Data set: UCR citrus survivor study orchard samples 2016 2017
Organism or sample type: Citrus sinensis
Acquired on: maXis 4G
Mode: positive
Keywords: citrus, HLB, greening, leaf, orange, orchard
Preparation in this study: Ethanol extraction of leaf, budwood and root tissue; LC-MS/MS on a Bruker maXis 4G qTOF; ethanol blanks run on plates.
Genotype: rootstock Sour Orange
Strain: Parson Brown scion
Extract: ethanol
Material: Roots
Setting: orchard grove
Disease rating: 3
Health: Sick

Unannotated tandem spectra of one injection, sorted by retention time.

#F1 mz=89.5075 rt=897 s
ProductMz | Rel. Int.
:-: | :-:
78.0013 | 3
86.0073 | 6
87.0042 | 100

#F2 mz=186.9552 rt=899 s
ProductMz | Rel. Int.
:-: | :-:
89.9405 | 9
90.9455 | 16
97.9684 | 9
100.9682 | 10
105.9342 | 17
107.9516 | 8
114.9715 | 38
116.9738 | 14
117.9799 | 29
118.9431 | 39
118.9834 | 10
119.9488 | 30
119.9746 | 9
121.9708 | 9
128.9499 | 53
135.9443 | 22
136.9528 | 44
143.9590 | 9
145.9294 | 12
146.9593 | 23
153.9544 | 20
159.9686 | 10
161.9660 | 10
163.9391 | 100
179.9523 | 16
181.9517 | 75
183.9530 | 9
184.9800 | 13

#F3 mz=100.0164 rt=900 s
ProductMz | Rel. Int.
:-: | :-:
77.9981 | 3
79.0221 | 3
81.9364 | 3
82.9966 | 2
87.0047 | 100
88.0025 | 3
88.0238 | 5
89.0017 | 3
90.9118 | 2
90.9476 | 18
90.9983 | 2
92.9510 | 2
96.0092 | 55
97.0079 | 13
97.0276 | 3
98.0073 | 3

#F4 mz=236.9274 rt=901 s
ProductMz | Rel. Int.
:-: | :-:
98.9351 | 7
116.9660 | 8
132.9055 | 8
149.9108 | 8
160.9001 | 7
167.9232 | 24
168.9253 | 51
169.9235 | 18
173.9973 | 12
174.9782 | 7
178.9178 | 9
179.9276 | 10
180.8991 | 8
183.9099 | 12
185.9277 | 13
186.9362 | 35
191.1172 | 9
193.9090 | 9
195.9131 | 9
203.9373 | 48
204.9473 | 13
211.9131 | 7
212.9614 | 8
213.8864 | 13
213.9227 | 100
216.0193 | 8
224.9232 | 9
231.9340 | 31
